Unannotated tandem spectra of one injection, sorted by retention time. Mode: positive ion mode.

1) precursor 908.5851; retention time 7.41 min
strong (>30%): 814.4257 848.4252 849.4626 850.4930
medium (5-30%): 625.2278 626.3256 690.3624 815.4245 816.4769 847.4939 851.3691 864.4606 874.4369 875.5323 879.4765 880.4977 890.4991 891.4873 906.5190
weak (<5%): 817.4764 852.4023 866.4566

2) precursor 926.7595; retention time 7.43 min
strong (>30%): 837.4222 848.4602 850.4698 908.4849
medium (5-30%): 436.9078 602.2130 834.3321 834.5555 835.3554 835.6638 836.4832 849.4047 849.6007 851.5165 852.4327 866.4373 894.4772 895.3879 896.5140 907.5109 909.3966 910.4993

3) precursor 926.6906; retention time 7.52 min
strong (>30%): 834.4928 835.3800 836.4059 848.4412 850.4531 851.4723 894.3683 908.4454 909.4076
medium (5-30%): 436.9362 581.1331 708.2043 837.4708 849.4057 864.4596 865.3991 866.4186 867.3896 881.3689 895.4232 907.5136 910.4717

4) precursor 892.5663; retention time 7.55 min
strong (>30%): 814.4745 816.4793 874.4390 875.4706
medium (5-30%): 547.0369 673.3416 800.3923 801.4803 802.3699 815.5131 830.6681 832.4677 833.3677 834.3735 836.3815 846.4985 847.3586 850.3148 860.3949 873.2422 876.5016 890.4582

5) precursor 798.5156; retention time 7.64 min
strong (>30%): 295.9467 319.9181 426.8466 427.8506 779.2706
medium (5-30%): 293.9543 296.9028 309.9012 310.8957 337.9198 345.8852 425.8925 452.0845 560.1446 621.1818 680.2052 692.1535 707.0533 708.2379 763.2018 780.2807 781.3125

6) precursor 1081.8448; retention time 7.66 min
strong (>30%): 1063.6311 1064.6210
medium (5-30%): 327.0781 707.2311 815.4357 816.4100 882.4502 939.5237 957.4697 1035.5417 1036.6565 1045.6399 1046.5947 1047.5898 1065.5786
weak (<5%): 299.0453 556.0670 817.4711 940.5779 1035.7273 1046.8188 1065.7947

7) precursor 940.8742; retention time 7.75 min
strong (>30%): 848.4891 849.4493 850.4310 851.4742 908.4905 909.4552
medium (5-30%): 612.2592 852.4780 862.4981 863.5194 864.4473 865.4474 880.4627 881.5103 910.4839 922.4501
weak (<5%): 625.3304 721.3956 866.4224 923.5480 924.4805

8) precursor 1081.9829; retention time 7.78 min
strong (>30%): 815.4058 816.4059 1063.6028 1064.6482
medium (5-30%): 327.1292 398.9780 436.9877 565.1082 615.1782 616.2107 666.1417 815.5052 816.5720 817.3890 909.4343 940.4630 1044.4102 1045.4677 1045.6992 1046.6560 1062.4868 1065.6965

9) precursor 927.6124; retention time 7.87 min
strong (>30%): 416.9899 598.1995 616.2212
medium (5-30%): 312.1089 399.0602 418.0161 599.1878 615.4834 617.1620
weak (<5%): 597.0094 597.4266 598.7727 615.7498 922.4316

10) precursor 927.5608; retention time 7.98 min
strong (>30%): 598.2044 616.1473
medium (5-30%): 311.8646 387.8731 399.0236 411.9919 416.3636 416.7174 417.0465 417.7015 491.0295 597.2118 599.0046 616.7848 617.2393 747.3347 865.4387 898.4919 908.3115 909.2955 910.4222 925.2098

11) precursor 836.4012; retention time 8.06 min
strong (>30%): 382.0023 491.1001 816.4426
medium (5-30%): 269.0245 296.9833 312.1187 340.0579 363.9863 382.9798 425.1573 453.1659 454.1404 492.0899 509.1153 510.0891 538.2487 539.2308 622.2982 721.3676 806.4897 817.3816
weak (<5%): 604.2559

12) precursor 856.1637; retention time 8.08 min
strong (>30%): 743.3584 784.4812 812.4883 813.4649 828.4933
medium (5-30%): 312.1757 532.3031 645.3599 646.3586 655.4390 672.2856 699.3738 714.4189 757.3411 766.4568 767.5026 768.4979 785.5042 810.4447 814.4692 829.4647 838.4010

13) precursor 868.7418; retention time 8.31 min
strong (>30%): 381.9546 850.4433 851.4119
medium (5-30%): 487.1207 543.0951 572.2860 765.2928 849.3304
weak (<5%): 269.0873 397.0255 492.9736 510.8414 524.1335 525.1002 544.1099 840.5151 849.5295 852.3044 852.5278

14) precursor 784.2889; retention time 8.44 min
strong (>30%): 365.9166 439.8827
medium (5-30%): 293.9316 303.9610 320.0368 321.9562 349.9242 363.9148 364.8974 366.8920 409.8699 549.1881 572.1548 624.2935 637.2277 668.1091 678.2095 679.2685 682.1558 696.1700 710.1443 740.1266

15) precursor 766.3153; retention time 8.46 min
strong (>30%): 349.8967 365.9544 411.8416 448.8752 573.0808 678.1335 721.4978 721.8975 722.2238 723.0953 748.2687
medium (5-30%): 309.9457 322.0114 363.9711 409.7550 435.8039 513.0251 615.9818 676.1584 746.3806 747.3158 749.3427

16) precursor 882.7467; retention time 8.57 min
strong (>30%): 382.0154 864.5029 865.4279
medium (5-30%): 269.0121 297.0166 364.0197 382.9745 388.0499 501.1642 525.1015 543.0893 544.1135 586.2302 699.4487 779.3411
weak (<5%): 389.1005 473.1441 502.1495 769.3481 797.3802 802.1767 863.5840

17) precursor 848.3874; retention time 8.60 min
strong (>30%): 830.4717
medium (5-30%): 382.0515 794.2386 809.2985 810.2618 811.2756 812.2201 813.2045 827.3486 828.3781 829.3434 831.4366
weak (<5%): 745.4071 777.1525 793.2814 795.1470

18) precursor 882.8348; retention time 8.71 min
strong (>30%): 381.9785 864.4761
medium (5-30%): 296.9503 387.9907 396.0125 473.1495 501.0443 525.0712 543.0870 587.2333 779.3982 799.0708 800.1260 802.2159 863.4307 865.3648 865.5829
weak (<5%): 523.0876 557.1105 586.1777 669.1545 783.3511

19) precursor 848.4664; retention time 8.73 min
strong (>30%): 396.0038 830.4606
medium (5-30%): 283.9532 381.8949 439.1355 523.1492 535.9097 538.3434 637.2667 735.4139 798.4398 811.2850 811.5118 812.1177 812.6932 813.0865 816.3458 822.3379 829.2152 829.3998 831.3633 831.5553

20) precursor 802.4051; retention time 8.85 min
strong (>30%): 700.2119
medium (5-30%): 319.9796 321.9585 398.8349 426.9418 427.8960 428.9394 593.1857 594.1979 598.1829 602.2144 656.2502 682.0778 698.3287 699.7354 701.1948 783.3419 784.3818
weak (<5%): 381.9710 384.9779 599.2904 782.2218

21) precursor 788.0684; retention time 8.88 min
strong (>30%): 358.0191 401.9453 503.9567 618.2357
medium (5-30%): 306.0054 308.0006 310.0078 321.9995 359.0334 402.9095 428.9586 520.2479 551.2491 562.2361 574.2224 590.1733 619.2271 620.2662 638.1473 684.1833 685.2355 696.1242

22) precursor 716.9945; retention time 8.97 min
strong (>30%): 313.0274 358.9777
medium (5-30%): 259.0444 295.0179 297.0872 359.9831 414.0877
weak (<5%): 267.0677 340.9303 379.1439

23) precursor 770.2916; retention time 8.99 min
strong (>30%): 306.0172 385.9737 664.1958 680.2266 726.1910
medium (5-30%): 324.0705 370.0526 386.9944 530.3225 558.2440 576.2952 602.3066 618.3217 620.3133 623.2974 636.3026 681.2483 724.2045 725.2264 725.7926 726.7805 727.0848

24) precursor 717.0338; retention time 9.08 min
strong (>30%): 313.0186 358.9776
medium (5-30%): 259.0315 277.0561 295.0544 297.0177 360.0148 414.1550
weak (<5%): 249.0335 267.0359 341.1055 378.3791

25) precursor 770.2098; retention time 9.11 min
strong (>30%): 305.9728 385.9637 664.2161 680.1746 725.9387
medium (5-30%): 323.9332 369.9599 386.9362 426.0120 558.3065 576.2742 592.2430 602.2457 618.2460 620.1965 636.1965 654.2779 664.7227 665.0380 725.0422 726.2390 726.9867

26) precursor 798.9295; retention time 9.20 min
strong (>30%): 312.0561 411.1039 487.1302 524.2260 572.2499 685.3922 686.3654 713.3613 770.4208
medium (5-30%): 360.0510 374.0651 459.0814 473.1768 474.1801 562.2242 573.2103 600.2261 601.2509 665.2699 770.6025 771.4306 780.3853

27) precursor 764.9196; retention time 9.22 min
strong (>30%): 411.1187 524.2268 538.2592 651.3758 652.3524 736.4841
medium (5-30%): 298.0745 312.0617 326.0284 340.0011 412.0723 425.0643 439.1461 453.0918 539.1667 552.2623 562.2668 566.3077 665.3680 679.3898 737.4940 747.3076

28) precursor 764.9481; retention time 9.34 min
strong (>30%): 411.0800 524.2466 538.2094 651.3956 652.3751 736.4918
medium (5-30%): 298.0228 312.0156 326.0143 393.0075 394.0694 425.1013 439.0910 453.1106 539.2197 665.3845 666.4254 679.3394 720.4242 737.4672 745.3248 747.3392

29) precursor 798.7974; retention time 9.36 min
strong (>30%): 379.8640 426.8734 428.9010 779.2933
medium (5-30%): 304.7451 312.1096 349.9211 374.0784 378.9972 424.9001 425.9063 427.8863 487.0448 518.0764 524.1983 572.2256 665.3682 685.3564 753.1782 770.4836 780.3080 781.4429

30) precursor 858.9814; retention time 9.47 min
strong (>30%): 830.5366 831.4876
medium (5-30%): 640.2957 641.2617 725.3931 745.3976 832.4625
weak (<5%): 566.2551 594.4026 669.3376 731.4221 746.3882

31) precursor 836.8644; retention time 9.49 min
strong (>30%): 350.0271 511.1361 572.2847
medium (5-30%): 264.9210 351.0158 374.0475 459.0855 487.1906 512.1466 573.2804 624.2510 723.3634 806.6347 807.5209 808.4516 834.5612
weak (<5%): 246.9498 398.0186 518.1241 544.1606 638.2361 809.5634

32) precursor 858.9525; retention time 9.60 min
strong (>30%): 830.4895 831.4325
medium (5-30%): 640.2832 641.2429 669.3472 725.3882 731.3771 745.4175 818.1789 832.5019 839.4565 840.4467 841.3563
weak (<5%): 509.0281 594.1942 595.2051 625.1730 746.2598 783.4119 797.3774 813.3929 814.4890

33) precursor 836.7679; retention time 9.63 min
strong (>30%): 350.0089 511.0865 572.2300 807.5451 808.4647
medium (5-30%): 350.9968 381.0529 449.0374 512.0801 562.3163 575.1907 589.2786 638.2839 708.2172 723.3876 737.2409 805.3800 806.3527 809.3670 817.2702 817.5054 818.3883

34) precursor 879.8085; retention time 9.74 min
strong (>30%): 797.4567 798.3056
medium (5-30%): 797.7181
weak (<5%): 799.3687

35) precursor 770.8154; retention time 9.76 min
strong (>30%): 224.0361 369.0742 530.1632
medium (5-30%): 224.9942 242.0171 370.0256 402.0254 496.1841 529.1919 531.1939 547.2141 643.2979
weak (<5%): 403.0483 548.1825 742.4448 751.2885

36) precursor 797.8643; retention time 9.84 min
strong (>30%): 417.0051 598.2073
medium (5-30%): 271.9318 370.9779 398.9838 416.2937 417.6751 570.1949 571.2009 597.6512 599.2172 616.1128 616.2856 671.3108 769.3555 770.4261
weak (<5%): 371.9020 471.0519 598.7363 600.2832 619.6453 670.2444

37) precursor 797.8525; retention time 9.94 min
strong (>30%): 399.0286 417.0216 570.2329 598.2023 772.5389
medium (5-30%): 271.9811 400.0641 416.4915 418.0057 471.0944 532.3224 571.2684 597.4572 599.2006 600.2769 616.2877 659.5157 670.2462 671.3145 673.4079 686.4667 769.4051

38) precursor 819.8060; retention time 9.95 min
strong (>30%): 493.1059 511.0865 692.3185 693.2814
medium (5-30%): 293.9998 494.0967 495.0988 512.0972 620.2479 621.2382
weak (<5%): 421.0620 439.0012 543.2285 694.2285 704.3390

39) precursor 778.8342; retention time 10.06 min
strong (>30%): 326.1068 453.1358 538.2212
medium (5-30%): 241.0278 298.0151 327.1158 340.1003 425.0610 454.1649 484.1868 539.1802 566.2771 665.3499 666.3561 750.4868
weak (<5%): 295.1010 426.0877 439.0578 567.2987 580.2383 693.3245 751.5569

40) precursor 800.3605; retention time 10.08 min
strong (>30%): 772.5238 773.4885
medium (5-30%): 570.3441 616.3430 655.3952 686.4692 687.4719 701.4462 702.4211 754.1983 774.4864
weak (<5%): 560.3707 588.3632 617.3951 659.4124 673.4854 755.3018

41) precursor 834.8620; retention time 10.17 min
strong (>30%): 806.5445 807.4764
medium (5-30%): 507.0991 616.3509 617.3624 645.3773 701.4096 706.3381 707.3961 721.4095 735.4399 808.5023
weak (<5%): 525.1685 570.3369 655.3634 693.3759 708.4077 720.4493 790.5217

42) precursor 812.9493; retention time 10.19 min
strong (>30%): 326.0891 487.1446 572.2330 784.4525 797.3918
medium (5-30%): 247.0115 327.0387 360.0439 373.9813 402.1209 459.0279 488.0885 518.1780 538.2552 573.2353 598.3014 612.2907 613.3018 614.2227 699.3937 700.3591 785.4579

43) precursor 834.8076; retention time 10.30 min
strong (>30%): 806.5294 807.4938
medium (5-30%): 570.2323 571.2535 616.3152 617.3999 693.3218 706.3109 721.3753 735.3630 808.4896
weak (<5%): 507.1685 525.1029 645.3855 653.3503 701.3335 707.3433 708.3582 720.4412 722.3168 815.3326 816.5382

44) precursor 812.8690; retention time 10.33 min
strong (>30%): 572.2600 786.5386 797.3920
medium (5-30%): 325.9724 360.0457 459.1193 487.1554 573.2169 584.2635 612.2426 630.3440 673.4084 674.4184 700.4799 701.4518 768.2555 784.4420 785.5403 787.5540 793.4930 794.3038 795.3601

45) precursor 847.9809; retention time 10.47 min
strong (>30%): 521.1753 720.3652 721.2817
medium (5-30%): 493.0851 511.1705 512.1067 522.1542 539.1437 540.2045 620.2982 648.2935 649.3096 722.3073 820.5494 821.4978
weak (<5%): 311.9735 494.0998 523.1163 638.2283

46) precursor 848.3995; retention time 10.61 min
strong (>30%): 820.5607 821.5211
medium (5-30%): 521.1458 539.1479 584.3182 630.3668 707.4593 715.4299 720.3574 721.3469 735.4408 822.5225
weak (<5%): 493.0775 511.1261 522.1192 631.3265 648.3375 659.4400 722.4071 734.4409 736.4527 749.3801

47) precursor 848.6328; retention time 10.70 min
strong (>30%): 820.5490 821.5554
medium (5-30%): 521.1634 539.1513 584.3682 630.4129 707.3895 715.3569 720.3281 721.2641 735.4165 822.5423
weak (<5%): 493.0966 499.1905 522.0770 659.2944 722.3277 734.5034 736.3500 804.5786 829.4556 830.4686

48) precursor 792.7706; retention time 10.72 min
strong (>30%): 326.0616 552.2281 773.4186
medium (5-30%): 326.9915 353.8759 439.1406 453.1579 467.1064 505.9543 553.1838 594.2776 655.3968 675.2970 679.2975 680.3815 707.3658 711.3204 735.2828 742.2694 765.4818 774.2371 775.4539

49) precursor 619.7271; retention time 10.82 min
strong (>30%): 281.0270
medium (5-30%): 245.0011 263.0075 282.0211 601.1962 602.2145
weak (<5%): 188.9760 206.9524 224.9850 226.9716 533.0625 545.1050

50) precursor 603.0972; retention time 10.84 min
strong (>30%): 244.9876 545.1377 546.0932
medium (5-30%): 179.0771 185.0900 188.9447 227.0544 246.0017 262.9711 460.9996 462.0327 518.0382 519.0901 527.0918 547.1580 569.0851 583.0858 585.1360 585.3115 586.1495
weak (<5%): 175.0219 201.0573

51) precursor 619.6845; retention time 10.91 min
strong (>30%): 245.0016 262.9792 281.0184 601.1191
medium (5-30%): 189.0407 190.9816 198.9609 225.0616 246.0181 281.9918 339.0071 529.0443 547.0850 563.1219 565.1599 583.1342 585.1998 602.0864 602.2930 603.2090
weak (<5%): 216.9984 535.1023

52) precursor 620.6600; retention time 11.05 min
strong (>30%): 244.9960 262.9623 281.0428 547.0654 601.2490 603.2384
medium (5-30%): 188.9140 190.9506 207.0035 224.9786 278.9882 281.9964 519.0980 529.0127 533.1851 563.0371 565.1089 583.0956 583.5190 583.9763 584.6967 602.1693

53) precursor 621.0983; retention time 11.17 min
strong (>30%): 226.9942 245.0010 281.0186 603.2083 604.2062
medium (5-30%): 187.0453 188.9772 208.9941 217.0087 225.0023 245.9795 262.9872 281.9803 503.1118 533.0557 534.1680 547.0576 563.2520 585.1539 601.2141 602.5287 603.7874

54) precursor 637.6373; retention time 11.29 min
strong (>30%): 245.0439 263.0110 281.0266 581.1952 582.2064 619.2004
medium (5-30%): 188.9318 195.0277 206.9472 224.9650 261.0223 394.9636 551.1479 552.2391 563.1356 564.1787 569.1924 583.1935 600.9856 601.2394 620.1793 621.2455

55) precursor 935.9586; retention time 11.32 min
strong (>30%): 853.4678 854.4443
medium (5-30%): 792.4774 793.5109 917.3976 919.4990
weak (<5%): 579.1600 855.3390 855.5385 918.5210

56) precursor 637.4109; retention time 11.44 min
strong (>30%): 280.9826
medium (5-30%): 178.9906 227.0088 244.9306 261.0271 262.9854 282.0190 294.9908 370.0610 483.1306 511.1849 552.0042 581.2189 601.2198 603.4729 608.3030 618.0621 619.2042 620.1545 621.2480 635.3669
weak (<5%): 605.1707

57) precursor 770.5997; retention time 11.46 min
strong (>30%): 224.0701 369.0699 737.2474 751.3869 752.3239 753.2780
medium (5-30%): 245.0057 303.0864 370.1547 415.0227 431.9864 489.2445 491.0960 507.1398 530.1028 531.2257 643.2368 715.2040 725.3962 735.4007 739.3432 754.3927

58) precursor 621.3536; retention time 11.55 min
strong (>30%): 281.0319 603.1708
medium (5-30%): 224.9685 245.0330 263.0095 282.0116 604.1611
weak (<5%): 189.0130 503.1565

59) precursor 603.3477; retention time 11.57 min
strong (>30%): 245.0284
medium (5-30%): 189.0032 207.0022 226.9729 246.0214 263.0072 547.1193 548.1241 583.2292 584.1441 585.2554 586.1395
weak (<5%): 519.1080 557.2947 565.3232 566.7695 568.1282

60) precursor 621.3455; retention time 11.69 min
strong (>30%): 281.0218
medium (5-30%): 206.9865 224.9972 245.0463 261.0153 263.0503 282.0012 535.1089 565.1152 601.2208 603.2344
weak (<5%): 246.0518 263.9919 533.1111 604.0781

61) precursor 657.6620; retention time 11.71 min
strong (>30%): 284.9709 298.9965
medium (5-30%): 286.0075 299.9951 318.9419 380.9580 394.9780 395.8605 638.5013 639.2419 640.2838 641.2758
weak (<5%): 224.0163 229.0461 287.0526 346.0218 375.0543 459.0200 581.2369 589.2402 619.1780 625.1774

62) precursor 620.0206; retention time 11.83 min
strong (>30%): 281.0026
medium (5-30%): 224.8982 244.9839 263.0152 281.9835 533.0765 563.1229 601.2480 603.2001
weak (<5%): 206.9541 225.9664 260.9548 534.1198 546.1857

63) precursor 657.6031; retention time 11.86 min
strong (>30%): 298.9335 473.1781 555.1677 625.1879 626.2637 639.4496
medium (5-30%): 244.8034 266.8706 368.8658 382.0848 394.8944 435.0533 467.2846 499.0982 575.1477 602.2405 620.6157 621.3342 624.2051 638.4066 639.1341 641.3639

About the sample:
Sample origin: Fungi
Instrument: amaZon X
Preparation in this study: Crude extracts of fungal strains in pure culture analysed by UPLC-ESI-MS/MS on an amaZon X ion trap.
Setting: root endosphere isolate
Material: crude extract of pure fungal culture
Method: UPLC-ESI-MS/MS, amaZon X
Data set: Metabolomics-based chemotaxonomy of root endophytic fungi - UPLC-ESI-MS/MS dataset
